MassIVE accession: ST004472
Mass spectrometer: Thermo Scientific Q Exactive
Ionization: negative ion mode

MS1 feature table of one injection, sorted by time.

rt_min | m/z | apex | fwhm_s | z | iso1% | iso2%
7.67 | 164.839 | 4.9e4 | 6 | - | - | -
7.67 | 168.914 | 4.9e4 | 43 | - | - | -
7.70 | 96.969 | 3.3e5 | 87 | - | - | -
7.70 | 130.957 | 2.7e5 | 43 | - | - | -
7.70 | 146.866 | 2.6e5 | 36 | - | - | -
7.70 | 116.972 | 2.4e5 | 83 | - | - | -
7.70 | 128.892 | 1.9e5 | 16 | - | - | -
7.70 | 96.922 | 1.7e5 | 56 | - | - | -
7.70 | 98.967 | 1.5e5 | 83 | - | - | -
7.70 | 220.970 | 1.5e5 | 24 | - | - | -
7.70 | 329.922 | 1.2e5 | 17 | - | - | -
7.70 | 275.981 | 1.0e5 | 10 | - | - | -
7.70 | 138.860 | 9.1e4 | 95 | - | - | -
7.70 | 118.969 | 8.3e4 | 83 | - | - | -
7.70 | 114.975 | 7.9e4 | 61 | - | - | -
7.70 | 222.990 | 7.7e4 | 9 | - | - | -
7.70 | 213.051 | 7.7e4 | 25 | - | - | -
7.70 | 152.035 | 7.4e4 | 238 | - | - | -
7.70 | 122.024 | 7.0e4 | 101 | - | - | -
7.70 | 365.011 | 5.4e4 | 12 | - | - | -
7.70 | 131.035 | 3.9e4 | 51 | - | - | -
7.72 | 150.056 | 4.4e5 | 20 | 1 | 11 | -
7.72 | 128.999 | 4.1e5 | 17 | - | - | -
7.72 | 276.977 | 3.6e5 | 10 | - | - | -
7.72 | 204.043 | 3.4e5 | 16 | - | - | -
7.72 | 135.894 | 3.2e5 | 81 | - | - | -
7.72 | 243.062 | 2.9e5 | 9 | - | - | -
7.72 | 287.034 | 2.9e5 | 9 | - | - | -
7.72 | 130.996 | 2.6e5 | 19 | - | - | -
7.72 | 263.063 | 2.4e5 | 9 | - | - | -
7.72 | 329.081 | 2.0e5 | 7 | - | - | -
7.72 | 144.045 | 1.7e5 | 33 | 1 | 20 | -
7.72 | 166.050 | 1.6e5 | 22 | - | - | -
7.72 | 323.010 | 1.5e5 | 10 | - | - | -
7.72 | 189.036 | 1.4e5 | 17 | - | - | -
7.72 | 306.057 | 1.1e5 | 6 | - | - | -
7.72 | 159.905 | 1.1e5 | 10 | - | - | -
7.72 | 137.891 | 1.1e5 | 26 | - | - | -
7.72 | 206.040 | 1.1e5 | 14 | - | - | -
7.72 | 151.062 | 9.5e4 | 11 | - | - | -
7.72 | 158.061 | 8.0e4 | 51 | - | - | -
7.72 | 265.060 | 7.9e4 | 10 | - | - | -
7.72 | 209.056 | 7.8e4 | 7 | - | - | -
7.72 | 291.013 | 7.6e4 | 9 | - | - | -
7.72 | 265.037 | 6.9e4 | 9 | - | - | -
7.72 | 300.967 | 6.9e4 | 11 | - | - | -
7.72 | 286.037 | 6.5e4 | 10 | - | - | -
7.72 | 159.025 | 6.4e4 | 32 | - | - | -
7.72 | 111.008 | 6.3e4 | 115 | - | - | -
7.72 | 325.008 | 6.2e4 | 7 | - | - | -
7.72 | 235.041 | 6.1e4 | 16 | - | - | -
7.72 | 217.061 | 6.0e4 | 17 | - | - | -
7.72 | 168.044 | 6.0e4 | 10 | - | - | -
7.72 | 137.986 | 5.8e4 | 17 | - | - | -
7.72 | 277.977 | 5.8e4 | 10 | - | - | -
7.72 | 328.084 | 5.6e4 | 6 | - | - | -
7.72 | 162.842 | 5.5e4 | 13 | - | - | -
7.72 | 192.030 | 5.5e4 | 41 | - | - | -
7.72 | 273.047 | 5.4e4 | 10 | - | - | -
7.72 | 111.031 | 4.6e4 | 32 | - | - | -
7.72 | 153.078 | 4.0e4 | 6 | - | - | -
7.72 | 322.014 | 4.0e4 | 6 | - | - | -
7.72 | 211.083 | 3.9e4 | 19 | - | - | -
7.75 | 220.030 | 3.5e5 | 20 | - | - | -
7.75 | 74.023 | 3.4e5 | 30 | - | - | -
7.75 | 223.028 | 3.4e5 | 17 | - | - | -
7.75 | 225.025 | 3.3e5 | 19 | - | - | -
7.75 | 87.045 | 3.0e5 | 117 | - | - | -
7.75 | 207.046 | 2.7e5 | 43 | - | - | -
7.75 | 175.001 | 2.2e5 | 29 | - | - | -
7.75 | 188.023 | 2.1e5 | 14 | - | - | -
7.75 | 233.044 | 1.8e5 | 14 | - | - | -
7.75 | 89.043 | 1.6e5 | 32 | - | - | -
7.75 | 123.048 | 1.5e5 | 32 | - | - | -
7.75 | 227.022 | 1.2e5 | 14 | - | - | -
7.75 | 123.857 | 1.2e5 | 13 | - | - | -
7.75 | 125.854 | 8.8e4 | 13 | - | - | -
7.75 | 114.896 | 7.5e4 | 13 | - | - | -
7.75 | 89.035 | 7.1e4 | 23 | - | - | -
7.75 | 231.065 | 7.0e4 | 9 | - | - | -
7.75 | 186.957 | 6.7e4 | 17 | - | - | -
7.75 | 314.905 | 6.2e4 | 49 | - | - | -
7.75 | 188.954 | 5.8e4 | 19 | - | - | -
7.75 | 371.104 | 5.6e4 | 22 | - | - | -
7.75 | 375.114 | 5.1e4 | 7 | - | - | -
7.75 | 242.078 | 4.9e4 | 29 | - | - | -
7.75 | 162.019 | 4.8e4 | 42 | - | - | -
7.75 | 145.040 | 4.7e4 | 90 | - | - | -
7.75 | 220.929 | 4.7e4 | 19 | - | - | -
7.75 | 194.045 | 4.6e4 | 22 | - | - | -
7.75 | 115.933 | 4.4e4 | 48 | - | - | -
7.75 | 108.029 | 4.2e4 | 16 | - | - | -
7.75 | 217.030 | 4.2e4 | 26 | - | - | -
7.75 | 302.045 | 4.1e4 | 6 | - | - | -
7.75 | 300.067 | 4.0e4 | 22 | - | - | -
7.75 | 242.103 | 3.9e4 | 19 | - | - | -
7.77 | 329.152 | 3.5e5 | 19 | 1 | 19 | 34
7.77 | 152.883 | 1.2e5 | 29 | - | - | -
7.77 | 302.066 | 1.1e5 | 9 | - | - | -
7.77 | 94.030 | 6.6e4 | 110 | - | - | -
